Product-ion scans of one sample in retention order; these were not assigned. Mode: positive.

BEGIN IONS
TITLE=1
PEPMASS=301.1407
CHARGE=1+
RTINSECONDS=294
106.0649 1
240.2327 24
301.1438 100
END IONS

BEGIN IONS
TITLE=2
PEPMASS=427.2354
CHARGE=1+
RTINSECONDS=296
111.0341 8
128.9644 14
141.0628 4
147.0054 4
165.1826 5
185.1938 7
193.2446 4
251.1406 6
253.1509 4
269.1252 100
285.1846 3
287.2646 15
309.2159 4
311.3113 3
313.2977 6
315.1538 16
328.8324 15
339.1317 9
343.1765 11
367.1706 13
369.1715 8
383.3264 4
385.1799 5
391.0903 16
399.3116 5
409.2886 87
410.2845 16
418.3387 11
END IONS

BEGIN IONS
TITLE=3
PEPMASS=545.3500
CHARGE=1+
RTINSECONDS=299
155.0222 10
210.9832 5
285.1701 7
307.1212 6
357.2319 6
371.2554 6
375.1701 15
377.2716 9
387.1014 7
394.1268 10
428.8979 8
447.0956 13
449.2447 5
450.1361 5
460.1540 13
471.1240 8
485.0423 62
486.5065 7
487.1890 13
488.9609 10
499.2422 8
502.9971 12
509.3052 14
513.2616 11
527.0057 100
527.6458 7
528.5974 9
535.8755 8
END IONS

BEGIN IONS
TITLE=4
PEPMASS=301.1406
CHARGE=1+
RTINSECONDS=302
106.0646 1
240.2325 24
245.0778 1
301.1435 100
END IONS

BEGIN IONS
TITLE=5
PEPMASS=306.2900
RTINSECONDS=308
124.1151 4
125.1329 16
136.9616 5
163.0801 17
166.0939 7
176.0714 4
195.1852 5
204.1479 6
207.2350 31
209.0389 6
221.1930 6
225.8832 4
227.1595 22
230.1877 4
243.9618 10
246.1455 15
247.1305 6
252.2010 4
253.0124 4
256.2676 8
260.2870 25
261.1869 9
264.1565 5
265.0288 5
271.0869 7
278.3082 13
288.2214 100
289.1376 28
END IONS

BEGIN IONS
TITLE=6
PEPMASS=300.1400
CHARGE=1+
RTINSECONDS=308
99.0261 6
111.0704 10
132.8344 5
168.9777 6
172.1039 8
175.0076 4
184.2349 5
195.1007 4
200.7761 28
211.1656 10
211.9994 4
222.2691 5
227.0728 13
239.1911 8
240.3029 14
242.0587 10
243.0076 6
244.1641 29
253.3206 14
254.1757 15
255.2047 7
258.0542 17
258.8596 6
264.2735 12
265.1214 7
273.0510 6
282.0852 100
283.1106 90
END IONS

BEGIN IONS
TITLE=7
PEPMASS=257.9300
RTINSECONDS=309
89.1029 7
98.9527 5
102.0491 9
121.0805 4
128.0996 12
145.1020 6
154.2001 6
155.0793 9
161.1546 8
165.9996 11
173.1761 21
184.0962 23
187.0646 23
195.1779 9
197.0157 13
197.8368 7
199.0739 9
201.1441 17
211.1430 5
213.0242 19
214.2683 6
216.2408 20
216.9383 26
229.2007 8
230.2241 8
240.1180 100
241.2345 89
245.1376 21
END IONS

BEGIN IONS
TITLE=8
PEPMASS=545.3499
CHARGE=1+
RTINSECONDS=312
135.8858 8
189.1750 11
229.0407 11
271.2344 7
299.2578 7
301.2984 9
327.3185 7
336.3369 6
344.2326 6
357.3084 18
395.3012 14
409.6761 13
425.1853 7
427.4616 7
431.3762 6
460.1301 10
466.0269 6
482.5219 11
485.1613 72
486.2364 9
487.3764 14
489.1441 21
491.5692 9
501.5945 9
509.5927 8
526.5322 13
527.4438 100
528.3049 23
END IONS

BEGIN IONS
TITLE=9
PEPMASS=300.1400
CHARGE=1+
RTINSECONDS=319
128.0918 6
150.1903 4
168.1759 6
184.0995 4
199.0262 7
200.0797 7
218.2487 3
239.1590 12
240.0955 3
255.1270 11
256.2538 17
264.2400 5
266.0910 4
268.1719 5
282.2235 40
283.2518 100
END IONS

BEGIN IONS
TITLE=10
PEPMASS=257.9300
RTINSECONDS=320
85.0971 21
109.0762 7
118.9860 10
120.9488 14
126.1327 11
130.1114 21
130.9990 16
159.0979 14
164.8896 8
167.1153 17
169.1868 7
179.1923 7
181.1016 8
184.0953 17
189.1149 24
196.1284 13
198.2161 31
201.0872 16
214.1168 14
215.2326 53
216.2119 43
216.9353 33
223.2227 16
229.1231 21
230.1081 29
239.1414 51
240.2047 100
241.0992 56
END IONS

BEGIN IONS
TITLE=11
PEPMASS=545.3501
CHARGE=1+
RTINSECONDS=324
184.0083 37
211.0579 16
228.0838 10
254.9843 10
284.9055 10
293.2511 9
325.1957 11
355.1981 17
357.1221 9
360.6591 11
369.2057 9
400.2398 21
401.0554 13
403.2324 13
407.4509 11
415.2259 12
419.3549 23
444.2215 11
446.9448 16
461.2659 9
485.2982 59
487.0221 31
489.1403 10
509.3030 13
526.8510 52
527.4800 100
528.0962 18
536.9136 14
END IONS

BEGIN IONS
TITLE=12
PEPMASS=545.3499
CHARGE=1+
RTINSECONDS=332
184.0676 12
211.0386 8
276.3059 6
284.8566 12
357.2598 10
360.1823 6
365.2715 7
367.4348 7
385.2679 5
397.4298 8
427.3317 5
451.3070 9
460.0872 9
460.7802 5
485.0946 38
486.3051 12
487.3568 10
492.8109 10
501.2881 16
502.9614 10
509.1482 9
510.1003 10
526.7584 19
527.4299 100
528.4910 8
535.6359 6
536.2645 7
537.0347 5
END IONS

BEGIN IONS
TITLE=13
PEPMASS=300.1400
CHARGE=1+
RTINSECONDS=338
90.1050 3
124.1189 3
168.0297 7
171.1428 8
199.1130 10
200.1478 6
210.1804 3
215.8049 4
228.1601 4
240.1293 14
241.0702 7
243.2092 6
254.2285 4
264.2978 5
265.1523 8
272.1884 6
281.2943 3
282.1940 69
283.1609 100
285.3029 8
END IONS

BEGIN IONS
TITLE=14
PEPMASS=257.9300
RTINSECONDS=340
60.0193 3
99.0980 8
100.0268 7
129.1046 9
131.0822 7
133.0621 4
158.1133 6
159.0826 7
166.1331 11
170.0963 6
171.0125 9
173.0180 8
183.1676 11
187.1331 10
197.1237 8
198.0046 15
199.1402 19
199.9557 4
201.1205 8
212.1312 12
214.0622 5
216.8645 24
222.2179 5
226.1536 12
237.2003 10
239.2791 51
240.1563 54
241.2075 100
END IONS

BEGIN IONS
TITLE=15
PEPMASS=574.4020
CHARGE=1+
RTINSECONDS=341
130.9620 34
136.0552 42
137.1170 35
140.1381 43
146.8876 38
184.0755 39
243.8163 34
493.7407 69
532.1296 40
533.0621 100
556.4401 54
END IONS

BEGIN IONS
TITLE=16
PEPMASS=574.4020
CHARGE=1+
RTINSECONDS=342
263.2538 8
276.0673 9
277.2096 9
317.3100 10
386.2440 10
398.3633 8
411.2562 9
431.3141 7
449.1814 20
455.2876 11
457.4054 11
471.1115 7
476.2120 9
488.4180 7
496.9939 19
511.2318 29
514.5361 13
515.2065 32
516.3398 11
529.4045 13
537.4606 8
538.3563 23
539.2993 18
555.5084 50
556.4732 100
557.4051 80
558.3650 8
565.5146 14
END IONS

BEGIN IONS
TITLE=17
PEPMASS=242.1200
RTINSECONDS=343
80.0274 4
118.0144 5
129.0855 11
134.1077 8
137.1502 17
155.0377 4
166.2108 16
182.0093 53
194.0208 7
196.1950 10
198.1164 18
199.1628 16
200.1458 42
201.0115 5
207.1639 6
208.2053 8
211.9262 8
214.1456 13
215.1971 8
223.9957 100
225.2095 89
END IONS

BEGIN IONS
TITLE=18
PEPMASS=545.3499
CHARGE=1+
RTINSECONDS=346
139.1112 17
193.2478 13
202.1481 4
211.0418 7
224.0912 8
239.2923 22
320.0492 6
325.2586 8
339.2474 9
345.1810 13
357.3065 12
359.1440 8
401.3585 15
413.3290 5
419.4414 4
422.9051 4
447.0930 17
460.1223 7
482.2906 22
483.5836 6
485.0302 100
486.3051 23
487.1963 8
495.0650 11
513.2564 5
518.6513 6
526.5917 40
527.4512 100
END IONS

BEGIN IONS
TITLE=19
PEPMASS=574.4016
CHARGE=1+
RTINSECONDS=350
108.0160 32
133.0860 53
139.1109 36
155.8730 33
248.0914 32
319.2228 65
375.1709 84
377.1981 48
456.9008 40
555.3745 35
555.4406 83
556.4445 100
END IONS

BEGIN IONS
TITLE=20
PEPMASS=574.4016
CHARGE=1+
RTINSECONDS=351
208.9220 11
335.2072 7
351.2603 9
387.2635 7
431.1574 14
439.1661 8
457.4135 14
460.4609 8
462.8897 7
471.2154 8
487.3277 14
490.0711 10
511.3191 25
513.7386 15
514.5383 15
515.2039 23
519.4615 9
520.3727 21
529.3772 9
531.2568 9
537.4421 9
538.5947 9
539.2713 13
541.4164 9
542.3910 11
555.4792 51
556.4349 100
557.2737 97
END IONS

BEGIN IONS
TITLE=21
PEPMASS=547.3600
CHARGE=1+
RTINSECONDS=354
284.8864 12
307.1537 4
371.1827 6
373.3426 4
397.1437 3
404.3232 3
411.0308 4
415.2135 3
431.1953 5
433.3810 3
448.9268 13
462.0078 5
475.1829 9
475.9642 3
487.1687 79
488.1941 28
489.1894 7
503.3553 4
511.4499 16
525.3950 5
528.6857 22
529.3610 100
530.3259 87
538.2421 53
538.9417 18
END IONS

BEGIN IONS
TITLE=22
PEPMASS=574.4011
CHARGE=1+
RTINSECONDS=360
167.1277 9
306.2605 10
344.1474 18
375.2068 11
377.2832 24
399.2755 20
431.2948 17
444.0248 20
455.1800 13
459.4639 10
461.5196 9
485.9268 11
487.2567 88
488.2893 24
497.2832 40
511.4319 18
514.3478 11
515.3090 16
520.6030 12
526.0159 9
531.2567 12
537.4478 36
538.4842 13
539.4228 11
547.2625 11
555.4648 82
556.4000 100
557.5319 56
END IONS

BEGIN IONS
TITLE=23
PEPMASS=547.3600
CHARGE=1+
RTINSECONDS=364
184.1372 9
227.0539 5
284.9351 7
305.1130 5
364.2285 10
373.2432 7
384.2338 11
387.1070 5
391.3691 6
403.3971 7
408.3244 6
411.1183 4
431.2620 4
433.2531 5
449.0342 12
452.2324 6
459.3332 4
462.1482 4
483.3708 5
485.2819 3
487.1480 38
488.3291 6
493.4392 7
511.3926 12
528.3892 16
529.3743 100
530.3246 93
538.5015 22
END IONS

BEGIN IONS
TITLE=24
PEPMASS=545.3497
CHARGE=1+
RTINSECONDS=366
129.0600 8
173.1859 8
184.1823 5
196.9706 18
269.1281 16
272.2085 10
282.1253 9
297.2845 7
339.1877 6
341.1601 6
399.4624 21
409.1176 5
417.0751 6
429.3141 6
431.3598 5
456.9428 8
459.1270 12
460.9913 16
482.1440 8
485.0883 46
487.5312 12
500.3100 13
503.2520 19
505.0194 17
511.2520 10
523.4549 15
527.3137 100
528.3514 46
END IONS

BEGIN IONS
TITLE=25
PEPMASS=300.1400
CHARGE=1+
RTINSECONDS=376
95.0232 4
99.0947 5
132.1115 4
144.1010 6
167.8788 23
179.0684 7
197.2527 3
198.9796 4
200.1073 6
212.1749 3
228.1823 14
237.1989 5
240.7836 4
245.0656 5
246.1703 11
255.2055 5
256.2716 8
258.2076 10
264.3005 17
270.2885 8
272.3276 4
281.3185 9
282.2071 100
283.2664 63
END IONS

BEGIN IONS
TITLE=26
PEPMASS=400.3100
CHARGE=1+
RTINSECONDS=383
93.0173 7
122.0819 11
144.1019 15
145.1061 15
199.0728 45
199.9074 9
219.2085 12
220.2139 23
226.1435 10
234.1554 8
237.2205 19
238.2242 25
239.2276 12
256.1617 11
269.2517 11
339.2493 19
340.2557 100
341.2597 91
END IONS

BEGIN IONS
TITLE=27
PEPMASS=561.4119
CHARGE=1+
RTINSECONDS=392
281.1887 2
337.2179 31
339.2187 11
501.3546 2
525.3564 3
542.6970 2
543.4188 27
544.3753 8
561.4058 100
END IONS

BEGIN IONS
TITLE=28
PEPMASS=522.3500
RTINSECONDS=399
184.0735 100
185.0771 37
186.0778 27
457.4042 6
458.4073 17
467.3880 3
468.3919 8
485.3999 4
486.4023 14
504.3345 5
504.4128 10
END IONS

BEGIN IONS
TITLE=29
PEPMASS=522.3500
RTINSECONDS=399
184.0312 73
185.0144 33
185.9986 20
457.3843 12
458.3828 10
467.3704 9
468.3521 8
485.3680 19
486.3675 17
502.3010 3
503.3701 30
504.3137 100
END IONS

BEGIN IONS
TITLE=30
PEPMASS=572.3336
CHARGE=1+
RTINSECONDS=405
184.0191 100
184.9901 7
553.3738 22
554.3630 17
END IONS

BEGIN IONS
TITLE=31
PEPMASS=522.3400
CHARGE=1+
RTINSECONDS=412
104.1070 43
105.1103 14
184.0736 100
185.0772 39
186.0779 26
458.4077 3
504.3358 9
522.3466 20
END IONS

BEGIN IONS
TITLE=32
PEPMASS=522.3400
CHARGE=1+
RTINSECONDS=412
184.0490 25
185.0531 10
186.0338 6
457.4190 4
485.3937 5
486.4041 4
502.3882 4
503.3844 42
504.3624 100
END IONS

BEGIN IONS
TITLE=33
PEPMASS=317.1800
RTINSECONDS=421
121.1011 5
127.0285 4
177.1787 5
189.0308 6
190.8970 5
193.0241 4
195.1064 4
201.0567 7
205.1276 5
207.0533 8
219.1840 4
223.1755 3
255.2190 16
256.2150 57
257.3115 13
258.1552 7
259.2235 17
270.2602 6
271.3073 10
272.1440 3
274.2244 5
275.0652 6
281.2013 11
285.1133 6
289.2595 8
298.1196 4
299.1487 100
300.2989 14
END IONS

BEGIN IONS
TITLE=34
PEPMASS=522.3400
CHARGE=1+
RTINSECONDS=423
104.1069 43
105.1103 14
167.9799 11
184.0735 100
185.0771 38
186.0778 24
461.2044 47
504.3357 10
522.3464 27
END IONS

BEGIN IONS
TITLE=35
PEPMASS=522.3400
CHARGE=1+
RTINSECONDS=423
184.0441 16
185.0521 7
186.0174 4
461.1807 27
486.3480 5
502.3365 4
503.3585 11
504.3080 100
END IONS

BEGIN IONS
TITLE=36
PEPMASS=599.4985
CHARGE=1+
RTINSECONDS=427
104.1062 5
104.9919 6
133.0860 11
189.1246 7
256.2357 7
267.1648 6
273.1804 100
300.8348 7
318.2163 37
319.2200 35
359.1835 6
375.1840 24
442.8867 5
514.3009 6
517.3549 8
525.3272 7
580.4408 6
581.3499 48
581.4508 8
582.3795 7
END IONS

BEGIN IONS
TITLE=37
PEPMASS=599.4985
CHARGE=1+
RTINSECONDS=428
273.2852 10
301.3273 3
317.1211 4
318.2076 11
319.2555 12
320.3412 3
321.1620 4
349.2634 4
373.2186 3
374.1526 4
375.2797 14
462.4019 4
487.0955 4
498.5929 3
513.5440 5
517.4581 6
523.3637 4
526.2888 7
538.2937 7
539.3522 6
541.4851 8
542.4073 4
563.1617 5
580.4158 20
581.3596 100
582.5010 47
588.3299 3
591.0170 8
END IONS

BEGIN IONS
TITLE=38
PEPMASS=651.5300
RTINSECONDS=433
163.1121 12
219.1746 100
539.1965 8
595.2590 49
END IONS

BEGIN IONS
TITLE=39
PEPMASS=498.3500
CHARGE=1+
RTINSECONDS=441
104.1069 5
184.0736 100
185.0772 42
186.0779 32
498.3455 5
END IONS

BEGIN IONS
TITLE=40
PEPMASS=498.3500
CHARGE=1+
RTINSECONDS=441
184.0347 82
185.0209 39
186.0178 27
478.3339 5
479.3346 26
480.3084 100
END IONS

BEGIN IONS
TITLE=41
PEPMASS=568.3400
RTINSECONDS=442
104.1069 41
146.9819 5
509.2639 100
568.3380 15
END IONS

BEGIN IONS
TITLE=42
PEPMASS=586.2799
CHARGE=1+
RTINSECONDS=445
96.0807 73
102.0024 4
104.1082 4
104.9316 4
184.1178 4
203.2516 3
211.1274 3
287.1598 16
305.1709 19
361.2324 100
362.2360 34
391.6546 4
528.2266 27
559.8087 3
567.4016 21
568.4023 14
END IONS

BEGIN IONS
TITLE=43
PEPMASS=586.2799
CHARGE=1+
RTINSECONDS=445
305.0842 4
361.2222 25
362.2549 6
528.1677 100
567.3569 17
568.3766 15
END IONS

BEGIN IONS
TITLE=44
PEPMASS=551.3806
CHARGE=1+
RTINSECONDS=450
146.9819 95
346.3335 54
368.3156 5
492.3084 100
551.3819 21
END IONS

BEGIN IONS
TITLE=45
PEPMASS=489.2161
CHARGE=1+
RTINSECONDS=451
117.0099 3
147.0206 14
321.0287 57
377.0914 100
433.1543 30
489.2166 50
END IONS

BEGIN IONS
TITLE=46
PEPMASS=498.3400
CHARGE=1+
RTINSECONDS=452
104.1069 44
105.1102 14
184.0734 100
185.0770 39
186.0777 24
480.3355 11
498.3456 27
END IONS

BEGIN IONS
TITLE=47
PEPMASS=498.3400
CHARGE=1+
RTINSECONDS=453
104.0466 11
105.0709 4
184.0469 35
185.0798 13
186.0843 7
478.4042 5
479.3563 100
480.3335 97
END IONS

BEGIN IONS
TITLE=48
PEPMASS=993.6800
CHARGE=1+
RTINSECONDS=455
478.3127 12
479.3051 18
480.2930 12
496.3302 78
497.2992 100
498.2915 67
510.3143 5
511.3410 8
512.2967 5
599.3732 14
600.3820 29
601.3927 26
END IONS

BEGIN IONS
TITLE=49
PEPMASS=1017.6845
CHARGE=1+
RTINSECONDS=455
104.1069 15
124.9998 3
184.0734 100
478.3298 4
496.3402 26
522.3558 6
END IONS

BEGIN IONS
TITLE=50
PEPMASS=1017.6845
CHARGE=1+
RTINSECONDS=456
478.2120 17
496.2269 100
504.2427 12
510.2476 9
522.2219 93
536.2218 6
625.3694 32
679.2035 6
END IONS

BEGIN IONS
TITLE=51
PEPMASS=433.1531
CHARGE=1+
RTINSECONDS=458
215.0816 12
222.9917 8
244.9613 9
271.2686 10
279.0641 31
320.9782 27
334.3448 4
335.1317 82
377.0336 100
414.2736 3
415.3156 5
END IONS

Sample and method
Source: Homo sapiens
Mass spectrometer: LTQ Velos ETD
Preparation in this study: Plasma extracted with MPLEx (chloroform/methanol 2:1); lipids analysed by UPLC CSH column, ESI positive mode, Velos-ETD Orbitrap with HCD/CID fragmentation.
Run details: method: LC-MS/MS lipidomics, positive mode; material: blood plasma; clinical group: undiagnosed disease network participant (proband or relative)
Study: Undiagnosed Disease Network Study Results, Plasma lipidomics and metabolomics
